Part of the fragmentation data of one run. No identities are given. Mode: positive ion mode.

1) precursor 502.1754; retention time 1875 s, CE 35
# vs over 70%
424.7922
# s 30 to 70%
407.1655
# m 10 to 30%
230.8898	249.0639	291.0979	302.9032	388.9950	406.4991
# w up to 10%
273.1449	320.8755

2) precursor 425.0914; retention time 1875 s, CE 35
# vs over 70%
406.8792
# m 10 to 30%
230.9977	303.1454	389.0395
# w up to 10%
245.2101	363.1424	371.0061	379.1828	381.1488	415.9953

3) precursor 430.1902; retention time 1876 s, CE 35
# vs over 70%
320.9108	338.9590
# m 10 to 30%
162.9365	338.1608	412.3991
# w up to 10%
302.8713	356.0671	384.2954	390.8213	411.2318

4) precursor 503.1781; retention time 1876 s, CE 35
# vs over 70%
425.8364
# s 30 to 70%
407.0395	407.9227	424.9294
# m 10 to 30%
230.9239	232.0837	248.9632	291.9599	389.0799	390.0858

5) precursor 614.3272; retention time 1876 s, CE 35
# vs over 70%
425.0980	596.1835
# s 30 to 70%
406.8018	466.8990	484.4810	533.4758	571.1550
# m 10 to 30%
424.0657	471.6927	554.1625

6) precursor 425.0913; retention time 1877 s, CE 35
# vs over 70%
407.2111
# s 30 to 70%
389.0296	406.4098
# m 10 to 30%
231.0968	235.2801	249.2999	273.0334	303.0472	370.6889	372.1408

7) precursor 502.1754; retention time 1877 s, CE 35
# vs over 70%
424.7856	425.9472
# s 30 to 70%
390.0104	406.9823	408.0506
# m 10 to 30%
231.0179	232.0376	248.8712	290.8101	388.9325

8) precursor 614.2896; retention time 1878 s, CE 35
# vs over 70%
424.8977
# s 30 to 70%
407.0498	553.7202	596.4315
# m 10 to 30%
371.1334	389.0342	498.5722	516.2020	569.2084	605.3765

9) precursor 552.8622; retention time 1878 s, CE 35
# vs over 70%
321.0720	338.9238
# s 30 to 70%
320.3879	337.0662	356.2438	534.3936
# m 10 to 30%
178.8617	197.0377	323.0854	358.8484

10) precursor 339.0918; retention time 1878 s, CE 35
# vs over 70%
320.9941
# m 10 to 30%
163.0362	264.0623	322.2352
# w up to 10%
130.0611	177.0625	298.1415	303.2106	311.2022	329.7908

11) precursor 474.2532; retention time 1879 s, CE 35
# vs over 70%
135.0547	456.3083
# s 30 to 70%
455.4574	464.8249
# m 10 to 30%
231.0794	296.3558	310.1400	327.2369	430.4183	448.0911

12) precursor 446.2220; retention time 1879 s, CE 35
# vs over 70%
134.9561
# m 10 to 30%
266.8736	283.9550	428.1048	428.9951
# w up to 10%
295.2204	299.2127	317.1171	370.2350	427.2346

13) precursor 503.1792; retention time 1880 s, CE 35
# vs over 70%
425.9461
# s 30 to 70%
390.1577	407.2575	408.1267	424.9452
# m 10 to 30%
230.9547	231.9567	290.9467	304.0137	389.0751

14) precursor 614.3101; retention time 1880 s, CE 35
# vs over 70%
425.0117	596.2968
# s 30 to 70%
406.7162	438.0229
# m 10 to 30%
321.1054	424.1353	433.7103	434.3450	517.0909	554.0639

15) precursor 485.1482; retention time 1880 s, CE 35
# vs over 70%
309.1688
# s 30 to 70%
347.2168
# m 10 to 30%
202.9967	280.0714	281.1812	379.2127	467.3288	475.9333
# w up to 10%
365.2436	441.4041

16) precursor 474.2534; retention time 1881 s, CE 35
# vs over 70%
135.1572	456.4563
# s 30 to 70%
296.9395	327.3784	345.2840	401.3138	409.9602	427.9767	429.2017	432.4471

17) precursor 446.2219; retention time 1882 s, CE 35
# vs over 70%
134.9607
# s 30 to 70%
296.7046	428.2186
# m 10 to 30%
284.1315	316.1270	317.0130	429.2406
# w up to 10%
267.0408	299.1483	427.4882

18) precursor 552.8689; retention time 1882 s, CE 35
# vs over 70%
320.8958
# s 30 to 70%
338.8546	356.2091
# m 10 to 30%
179.0187	196.9769	337.2529	358.3075	359.0427	377.2100	534.3761

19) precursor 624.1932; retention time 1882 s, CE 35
# vs over 70%
300.0977	462.1365
# m 10 to 30%
211.0855
# w up to 10%
444.2409	477.1448	588.4047	589.3988	593.4673	605.1531	606.2515

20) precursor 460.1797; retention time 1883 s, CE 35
# vs over 70%
442.2586
# s 30 to 70%
326.2084
# m 10 to 30%
152.0549	170.0717	327.2112	424.3198
# w up to 10%
213.2135	247.1654	406.2352	441.2378

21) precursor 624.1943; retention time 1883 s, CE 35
# vs over 70%
299.9764	462.2023
# m 10 to 30%
606.3724
# w up to 10%
211.0674	213.1602	477.3370	492.1324	588.3698	605.1419	616.0211

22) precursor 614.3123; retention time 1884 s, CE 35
# vs over 70%
424.8633
# s 30 to 70%
552.0199	596.2197
# m 10 to 30%
230.8666	244.1343	438.2180	549.6466	554.0935	570.2787	571.7648

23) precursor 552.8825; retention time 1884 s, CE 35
# vs over 70%
320.9818
# s 30 to 70%
339.0428	534.6137
# m 10 to 30%
197.0370	322.9911	337.0322	356.0333	358.8947	377.3615	535.4951

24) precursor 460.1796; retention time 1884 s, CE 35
# vs over 70%
442.2711
# s 30 to 70%
326.1979
# m 10 to 30%
152.0710	170.1004	424.3196	441.6629
# w up to 10%
134.0650	247.1167	327.3132	406.2698

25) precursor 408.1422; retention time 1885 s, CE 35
# vs over 70%
279.0682
# m 10 to 30%
262.0573
# w up to 10%
176.0654	186.0632	234.0357	252.1585	261.1468	333.1196	389.2641	390.2506

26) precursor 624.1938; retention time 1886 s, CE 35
# vs over 70%
300.0623	462.2659
# m 10 to 30%
211.0610	606.3830
# w up to 10%
356.9074	488.2064	564.9449	576.0865	578.3378	589.3729

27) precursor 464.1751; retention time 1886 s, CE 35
# vs over 70%
314.8420
# s 30 to 70%
176.9732	219.0917	258.8328	261.1552	279.0151	295.1082	312.1202	446.2478
# m 10 to 30%
332.1119

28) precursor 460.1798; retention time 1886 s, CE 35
# vs over 70%
442.2411
# s 30 to 70%
326.2274
# m 10 to 30%
152.0033	170.0492	424.2064
# w up to 10%
134.0561	247.2323	298.0980	327.1995	406.2592

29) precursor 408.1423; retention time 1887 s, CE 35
# vs over 70%
279.1061
# m 10 to 30%
261.9996
# w up to 10%
176.0275	186.0662	243.8736	261.0793	333.2254	364.2910	389.2822	390.2428

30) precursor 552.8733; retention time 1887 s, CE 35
# vs over 70%
321.0038
# s 30 to 70%
196.8628	339.0057	358.7096	534.2942
# m 10 to 30%
178.8910	320.3374	356.1110	377.3227	535.1182

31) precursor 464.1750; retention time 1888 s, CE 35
# vs over 70%
294.9679	314.9568
# s 30 to 70%
176.9556	219.0134	258.9278	279.0179	312.1723	332.0515
# m 10 to 30%
261.1053	446.2945

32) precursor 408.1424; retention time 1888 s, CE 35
# vs over 70%
279.1124
# w up to 10%
176.0034	186.0253	244.2026	261.0831	262.0189	333.2648	364.3602	390.2607

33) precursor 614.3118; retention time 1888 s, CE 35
# vs over 70%
424.8162	452.3533	596.3012
# s 30 to 70%
326.0504	375.8058	407.0734	448.1719	485.1943	565.2460	577.3486

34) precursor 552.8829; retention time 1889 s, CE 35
# vs over 70%
320.9241
# s 30 to 70%
338.9711	356.1469
# m 10 to 30%
178.8078	197.0645	337.1321	377.4189	534.6701
# w up to 10%
162.9818	444.4703

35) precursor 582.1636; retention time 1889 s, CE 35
# vs over 70%
249.0781	353.0075	419.1757
# s 30 to 70%
207.0465	231.0034	389.0903
# m 10 to 30%
189.0623	330.1113	407.0442	442.1455

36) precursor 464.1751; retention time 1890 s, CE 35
# vs over 70%
314.9212
# s 30 to 70%
176.9801	219.1279	258.7632	261.1367	279.1131	295.0754	312.1797	332.1608
# m 10 to 30%
241.0063

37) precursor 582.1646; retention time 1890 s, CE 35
# vs over 70%
249.0959	353.0233
# s 30 to 70%
207.0901	230.9863	388.9305	419.2304
# m 10 to 30%
188.9801	330.0723	407.0685	442.2535

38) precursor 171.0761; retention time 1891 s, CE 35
# vs over 70%
129.9758
# s 30 to 70%
88.9638	153.0582
# m 10 to 30%
142.8547
# w up to 10%
71.9783	109.0647	113.0012	127.0793	135.0580	154.0760

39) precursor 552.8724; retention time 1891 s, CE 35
# vs over 70%
321.0721	338.9808
# s 30 to 70%
356.2220	358.7731	534.5815
# m 10 to 30%
179.0147	196.9674	323.1319	337.0225	377.2536

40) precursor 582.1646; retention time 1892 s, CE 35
# vs over 70%
249.0688	353.0737
# s 30 to 70%
207.1046	231.1328	389.0798	407.1280
# m 10 to 30%
189.0548	335.0828	419.1657	442.1531

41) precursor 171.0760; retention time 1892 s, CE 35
# vs over 70%
129.9211
# s 30 to 70%
89.0443
# m 10 to 30%
152.9637
# w up to 10%
72.0212	109.0009	125.0204	126.1023	129.0060	135.1085	142.9761

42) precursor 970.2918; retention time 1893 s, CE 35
# vs over 70%
808.2918
# s 30 to 70%
466.2271	841.2207	952.4700
# m 10 to 30%
337.2081	484.2775	646.1997	790.3812
# w up to 10%
391.1069	679.1318

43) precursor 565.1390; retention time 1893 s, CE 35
# vs over 70%
433.2411	546.6060
# s 30 to 70%
403.3503	450.1871	520.9440	547.6366
# m 10 to 30%
366.9609	389.1644	414.4103	553.2623

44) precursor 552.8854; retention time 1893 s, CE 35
# vs over 70%
320.9202
# s 30 to 70%
338.9667
# m 10 to 30%
196.9793	337.0098	356.1713	358.7001	377.3787	534.2321
# w up to 10%
263.0346	323.1627

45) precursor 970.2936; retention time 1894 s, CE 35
# vs over 70%
808.2286
# s 30 to 70%
337.1755	466.1855	484.2264
# m 10 to 30%
391.2554	646.1940	790.3755	840.8716	841.4879	952.3608

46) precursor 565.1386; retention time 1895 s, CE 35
# vs over 70%
545.9909	547.2717
# s 30 to 70%
309.2781	418.1818	435.2527	457.7448	474.8333
# m 10 to 30%
335.2570	483.7865	530.2595

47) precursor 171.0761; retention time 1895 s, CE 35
# vs over 70%
129.9537
# s 30 to 70%
88.9594
# m 10 to 30%
142.9946	153.0543
# w up to 10%
71.9772	109.1305	113.0182	129.0732	135.1225	155.9225

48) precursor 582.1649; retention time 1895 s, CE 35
# vs over 70%
249.0570	353.0388
# s 30 to 70%
207.0152	231.0353	389.0071
# m 10 to 30%
189.0717	250.0551	354.1526	407.0652	442.0768

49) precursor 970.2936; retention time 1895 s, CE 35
# vs over 70%
466.1281	808.1816
# s 30 to 70%
337.1569	484.2032	841.2213
# m 10 to 30%
646.3004	679.2976	790.2751	809.3608	952.5315

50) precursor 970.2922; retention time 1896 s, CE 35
# vs over 70%
466.1959	808.2804
# s 30 to 70%
337.1815	484.2194	646.2241	841.2939
# m 10 to 30%
391.0753	679.1622	790.2984	952.2683

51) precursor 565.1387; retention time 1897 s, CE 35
# vs over 70%
546.2503	547.2908
# s 30 to 70%
369.4102	410.7648	417.9597	431.0933	432.3571	433.2209	451.6526	475.3991

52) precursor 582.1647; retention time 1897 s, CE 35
# vs over 70%
249.0549	353.0633
# s 30 to 70%
207.0324	230.9899	388.9032	407.0470
# m 10 to 30%
189.0654	335.0536	354.0965	406.2385

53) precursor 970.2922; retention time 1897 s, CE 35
# vs over 70%
808.1391
# s 30 to 70%
337.1169	466.1896	484.1207	841.2537
# m 10 to 30%
646.1603	679.3162	790.2104	809.3424	952.2249

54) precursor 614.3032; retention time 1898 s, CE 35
# vs over 70%
424.3575	485.4922	554.0730	595.9382
# s 30 to 70%
302.9731	406.4758	442.3974	512.7330	593.3521	596.5967

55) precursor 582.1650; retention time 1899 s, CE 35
# vs over 70%
249.0550	353.0775
# s 30 to 70%
207.1067	231.0320	389.0342	407.0348
# m 10 to 30%
189.0514	354.0438	370.9835	442.1219

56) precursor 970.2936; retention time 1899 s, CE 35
# vs over 70%
466.1010	808.1996
# s 30 to 70%
337.2003	484.1025	646.2114	809.2516	841.1849
# m 10 to 30%
467.0587	679.1746	842.2205

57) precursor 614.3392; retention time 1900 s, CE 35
# vs over 70%
596.7504	604.8503
# s 30 to 70%
231.2947	307.2272	370.8829	407.1639	424.9534	529.7833	554.3111	597.5037

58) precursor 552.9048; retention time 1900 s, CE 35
# vs over 70%
320.8339
# s 30 to 70%
338.9977	377.3368
# m 10 to 30%
178.9510	196.8706	356.0021	358.2859	358.8906	534.6284	535.3824

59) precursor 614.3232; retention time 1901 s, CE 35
# vs over 70%
425.1151	596.4050
# s 30 to 70%
249.0306	290.7805	400.4523	426.1647	438.2076	451.3181	535.0366	595.6852

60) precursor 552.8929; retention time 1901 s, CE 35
# vs over 70%
320.8270
# s 30 to 70%
196.9796	338.7282	356.1729	377.3660	534.5290
# m 10 to 30%
359.0541	467.1942	479.4036	535.4007

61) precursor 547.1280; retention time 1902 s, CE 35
# vs over 70%
529.2195
# s 30 to 70%
371.2118	417.0245	511.4399	528.3214
# m 10 to 30%
376.3832	385.4267	427.3417	501.1089	534.9519

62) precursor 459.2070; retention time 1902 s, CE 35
# vs over 70%
326.2989
# m 10 to 30%
441.4354
# w up to 10%
212.8972	247.2017	297.0977	306.2195	308.2261	344.1819	372.3021	440.7549

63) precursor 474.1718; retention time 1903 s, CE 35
# vs over 70%
327.1877
# m 10 to 30%
345.1363	456.2715
# w up to 10%
428.2518	429.4077	430.2905

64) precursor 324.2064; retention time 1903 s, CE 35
# vs over 70%
268.1697
# w up to 10%
212.0688	306.0853

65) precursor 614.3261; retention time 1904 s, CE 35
# vs over 70%
596.2430
# s 30 to 70%
524.5580
# m 10 to 30%
424.7427	467.0793	485.4324	526.5838	540.0710	549.2311	549.8533	594.4031

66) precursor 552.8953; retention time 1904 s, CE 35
# vs over 70%
377.3394
# s 30 to 70%
321.0149	338.9719	372.3593	534.4069
# m 10 to 30%
337.1187	358.3467	431.3175	507.1385	535.4208

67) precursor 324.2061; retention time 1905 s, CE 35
# vs over 70%
268.1722
# w up to 10%
212.1524	306.1572

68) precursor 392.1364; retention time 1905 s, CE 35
# vs over 70%
212.0710	229.9960
# m 10 to 30%
149.0174	165.9541	374.1931
# w up to 10%
166.9220	184.1613	236.1694	278.9754	356.3095

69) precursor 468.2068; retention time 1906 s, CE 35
# vs over 70%
347.2639	414.9099	432.3926
# s 30 to 70%
306.3230	317.2241	397.0773	433.1017	449.7912
# m 10 to 30%
379.1520	458.8071

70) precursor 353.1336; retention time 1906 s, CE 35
# vs over 70%
335.1706
# m 10 to 30%
336.1603
# w up to 10%
164.1147	182.0264	249.1378	317.0771	334.2322	344.3164

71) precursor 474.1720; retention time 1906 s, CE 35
# vs over 70%
327.2066
# s 30 to 70%
328.1925
# m 10 to 30%
345.1373	346.2501	456.1988	457.3441
# w up to 10%
429.2239	430.2275	431.3254

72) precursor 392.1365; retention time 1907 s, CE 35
# vs over 70%
212.0874	229.9694
# s 30 to 70%
149.0323
# m 10 to 30%
166.0446	374.3051
# w up to 10%
141.0270	166.9800	184.0437	278.9396	347.0826

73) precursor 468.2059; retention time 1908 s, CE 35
# vs over 70%
414.6536	432.8788
# s 30 to 70%
306.2793	317.1855	347.1083	397.2506	432.2193	450.2066
# m 10 to 30%
379.1295	449.2432

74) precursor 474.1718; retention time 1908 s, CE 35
# vs over 70%
327.2520
# s 30 to 70%
345.1747
# m 10 to 30%
328.2234	456.2159
# w up to 10%
346.2474	428.2797	430.2456	457.2727

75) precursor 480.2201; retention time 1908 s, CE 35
# vs over 70%
395.0969
# s 30 to 70%
377.3378
# w up to 10%
248.2473	300.9754	318.0554	325.1597	333.1444	351.1915	461.2912	462.2146

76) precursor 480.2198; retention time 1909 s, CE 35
# vs over 70%
395.2032
# s 30 to 70%
377.2786
# m 10 to 30%
248.0784
# w up to 10%
187.0626	265.3010	300.9634	325.0569	333.1539	350.2445	462.2278

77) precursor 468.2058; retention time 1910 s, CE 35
# vs over 70%
397.0775	414.7345
# s 30 to 70%
167.0435	248.9396	306.2551	317.1213	347.2432	450.3344
# m 10 to 30%
149.0244	458.9191

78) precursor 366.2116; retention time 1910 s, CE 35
# vs over 70%
348.2133
# m 10 to 30%
168.8754	330.2934	331.1299	349.0366	357.6516
# w up to 10%
133.1359	150.9321	162.9896	320.1895

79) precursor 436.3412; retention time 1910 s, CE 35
# vs over 70%
391.0786
# m 10 to 30%
418.1632
# w up to 10%
148.9926	188.0435	274.0252	289.2675	306.8575	372.7799	401.1709	427.0165

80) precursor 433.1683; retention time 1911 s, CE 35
# vs over 70%
414.6816	415.3180
# s 30 to 70%
301.1433	413.7909
# m 10 to 30%
270.9949	369.1693	378.8182	387.0709	397.2498	416.6683

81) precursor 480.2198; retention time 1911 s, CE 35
# vs over 70%
395.1637
# s 30 to 70%
377.3916
# w up to 10%
187.0776	248.2047	300.8847	325.1688	333.1176	462.2553	470.8515

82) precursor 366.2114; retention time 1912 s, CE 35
# vs over 70%
348.2353
# m 10 to 30%
133.1393	331.2192	349.1760
# w up to 10%
151.1540	162.8463	191.0639	312.0950	313.1133	347.1122

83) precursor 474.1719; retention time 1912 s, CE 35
# vs over 70%
327.2083
# m 10 to 30%
328.1997	345.1378	456.2237
# w up to 10%
346.1970	428.2032	430.2610	457.3450

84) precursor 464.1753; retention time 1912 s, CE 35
# vs over 70%
294.9874	314.9404
# s 30 to 70%
218.9715	259.0131	296.0818	315.8968	332.2705	447.1657
# m 10 to 30%
176.8998	258.2472

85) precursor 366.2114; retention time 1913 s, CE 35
# vs over 70%
348.3050
# m 10 to 30%
331.2025
# w up to 10%
133.0929	150.9813	163.0544	313.3304	320.1526	347.6721	349.0387	357.6964

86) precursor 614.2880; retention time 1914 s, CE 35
# vs over 70%
596.2263
# s 30 to 70%
485.1203	598.9256
# m 10 to 30%
426.1040	434.4520	516.1529	533.8107	544.3690	564.5034	595.5085

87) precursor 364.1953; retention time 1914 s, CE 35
# vs over 70%
167.0790
# s 30 to 70%
185.0551	346.1576
# m 10 to 30%
139.1449	317.9923	347.0107
# w up to 10%
121.0302	319.1793	320.8441	355.2471

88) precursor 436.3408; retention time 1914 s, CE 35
# vs over 70%
391.0002
# m 10 to 30%
418.3128
# w up to 10%
149.0174	260.7114	274.1961	289.0861	290.1832	305.2696	306.7420	404.9276

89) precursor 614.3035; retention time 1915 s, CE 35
# vs over 70%
481.5352	526.4592	596.4061	597.4193	605.1156
# s 30 to 70%
426.2747	442.1625	453.3094	568.6120	587.2286

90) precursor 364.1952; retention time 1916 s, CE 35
# vs over 70%
167.0653	184.9693
# s 30 to 70%
346.2456
# m 10 to 30%
121.0725	139.1035	149.0176	328.2196	347.1332	354.9671
# w up to 10%
245.1665

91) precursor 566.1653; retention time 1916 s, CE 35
# vs over 70%
417.0110
# s 30 to 70%
235.1201	345.1454	362.9767	380.9575	399.0496
# m 10 to 30%
189.1086	398.4373	416.3762	548.1707

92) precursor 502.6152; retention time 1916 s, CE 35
# vs over 70%
308.1768
# s 30 to 70%
179.1215	424.8930
# m 10 to 30%
290.9543	388.9588	406.7125	407.3481	484.3097
# w up to 10%
161.9754	231.0740

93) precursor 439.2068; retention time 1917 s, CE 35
# vs over 70%
249.1067
# w up to 10%
217.0904	250.2325	379.3199

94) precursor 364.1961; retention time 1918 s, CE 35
# vs over 70%
167.0276	184.9804
# m 10 to 30%
121.0924	139.0774	329.2776	346.1967	347.2197
# w up to 10%
149.0068	202.1478	311.1727

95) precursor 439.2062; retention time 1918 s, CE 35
# vs over 70%
249.1220
# m 10 to 30%
250.1189
# w up to 10%
217.1629	393.1570	421.3326

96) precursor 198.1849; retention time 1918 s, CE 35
# vs over 70%
82.9638	97.0343
# s 30 to 70%
68.9778	80.9659	92.9937	95.0674	107.0608	121.0370	156.9890	180.0509

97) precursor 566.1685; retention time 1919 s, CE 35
# vs over 70%
416.8107
# s 30 to 70%
345.1909	363.1529	380.8928	399.1177
# m 10 to 30%
189.0381	327.2610	380.2348	547.5126	548.2154

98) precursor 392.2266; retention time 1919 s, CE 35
# vs over 70%
212.0903	229.9673
# m 10 to 30%
148.9635	166.0585	374.1939
# w up to 10%
141.0591	166.9841	183.9979	236.1394	356.2276

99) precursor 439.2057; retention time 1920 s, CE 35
# vs over 70%
249.1649
# m 10 to 30%
250.1197
# w up to 10%
217.2157

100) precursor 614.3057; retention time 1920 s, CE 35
# vs over 70%
389.1147	407.0103	482.2872	596.2796	605.4099
# s 30 to 70%
458.4131	473.3976	481.0156	494.1171	508.2883

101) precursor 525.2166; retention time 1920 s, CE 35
# vs over 70%
507.2297
# s 30 to 70%
345.1769
# m 10 to 30%
327.2422	349.2871	516.1204
# w up to 10%
348.2209	363.0904	472.0777	489.3097	499.7574

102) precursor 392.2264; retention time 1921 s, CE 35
# vs over 70%
212.0796	230.0704
# m 10 to 30%
149.0307	166.0441	374.2041
# w up to 10%
141.0092	167.0184	183.9871	236.1453	356.2346

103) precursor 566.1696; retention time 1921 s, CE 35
# vs over 70%
345.1024	416.8435
# s 30 to 70%
363.0135	380.8697	399.1451
# m 10 to 30%
189.0768	231.0248	235.1319	398.4748	404.2245

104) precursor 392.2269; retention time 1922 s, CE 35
# vs over 70%
212.0632	230.0761
# m 10 to 30%
149.0309	165.9734	374.1892
# w up to 10%
141.0907	166.9491	184.1168	236.1928	356.2307

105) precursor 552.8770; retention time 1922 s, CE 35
# vs over 70%
377.2897
# s 30 to 70%
479.3800
# m 10 to 30%
534.3911	535.3889
# w up to 10%
307.9566	407.2948	425.4077	431.3181	464.7652	487.7947

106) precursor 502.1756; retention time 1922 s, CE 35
# vs over 70%
308.1898
# s 30 to 70%
406.9719	424.8648
# m 10 to 30%
179.0582	230.9810	248.9531	291.0905	389.2221	409.3280	484.3818

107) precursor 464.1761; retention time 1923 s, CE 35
# vs over 70%
335.0988
# s 30 to 70%
314.9286	332.1623	446.5167
# m 10 to 30%
258.7895	279.0748	295.1595	317.2563	399.1367	433.8881

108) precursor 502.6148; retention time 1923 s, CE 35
# vs over 70%
308.2101	424.9976
# s 30 to 70%
407.1184
# m 10 to 30%
179.0250	230.9993	291.1455	335.2034	388.8373	424.3005	484.1549

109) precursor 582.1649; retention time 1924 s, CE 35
# vs over 70%
249.0933	353.0679
# s 30 to 70%
207.1084	231.0684	388.9271	407.1577
# m 10 to 30%
188.9552	371.1638	406.2040	564.2947

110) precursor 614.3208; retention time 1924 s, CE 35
# vs over 70%
596.3729
# s 30 to 70%
438.2888	441.4014	442.5323	451.4062	481.5287	595.6481
# m 10 to 30%
329.8874	426.4509	597.7425

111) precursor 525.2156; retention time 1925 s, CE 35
# vs over 70%
507.3815
# s 30 to 70%
345.1158	349.2712
# m 10 to 30%
327.1974	392.8964	439.1013	506.6771
# w up to 10%
338.0678	363.0162	391.1424

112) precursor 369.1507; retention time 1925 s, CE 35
# vs over 70%
351.1460
# s 30 to 70%
207.1374	327.1904	341.1924	350.1923	352.1980
# m 10 to 30%
203.1058	245.1589	324.1495	359.8229

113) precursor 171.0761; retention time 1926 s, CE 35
# vs over 70%
129.9488
# s 30 to 70%
89.0653
# m 10 to 30%
142.9326	153.0099
# w up to 10%
72.0624	108.9812	111.0543	112.8708	129.0639	154.0240

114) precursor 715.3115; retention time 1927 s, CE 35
# vs over 70%
369.3405
# s 30 to 70%
676.6559	697.5401
# m 10 to 30%
283.2779	530.9754	585.7806	599.4991	640.7355	672.3446	696.2679

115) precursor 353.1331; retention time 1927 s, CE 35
# vs over 70%
335.1611
# m 10 to 30%
336.1208
# w up to 10%
164.0049	182.0007	248.9745

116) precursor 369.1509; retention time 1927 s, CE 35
# vs over 70%
207.1115
# s 30 to 70%
327.0831	341.1095	351.1530	352.2180
# m 10 to 30%
185.0655	203.0703	323.0667	325.3787	350.2566

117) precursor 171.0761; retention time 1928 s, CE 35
# vs over 70%
130.0151
# s 30 to 70%
88.9915
# m 10 to 30%
72.0332	153.0546
# w up to 10%
111.0273	113.0340	129.0133	143.0746	147.9104	154.0133

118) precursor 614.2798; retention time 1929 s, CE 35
# vs over 70%
596.3370
# s 30 to 70%
303.0444	320.2848	412.4821	451.0216	492.5672	536.5120	567.9564	569.6459	597.3777

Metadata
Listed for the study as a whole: Petroselinum crispum, blank sample
Mass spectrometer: LTQ-FT (Thermo Fisher Scientific)
Run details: treatment: cultivation shelf grown; organism: Petroselinum crispum; cultivar: Paramount; tissue: root
Study: LC-MS analysis of parsley
Repository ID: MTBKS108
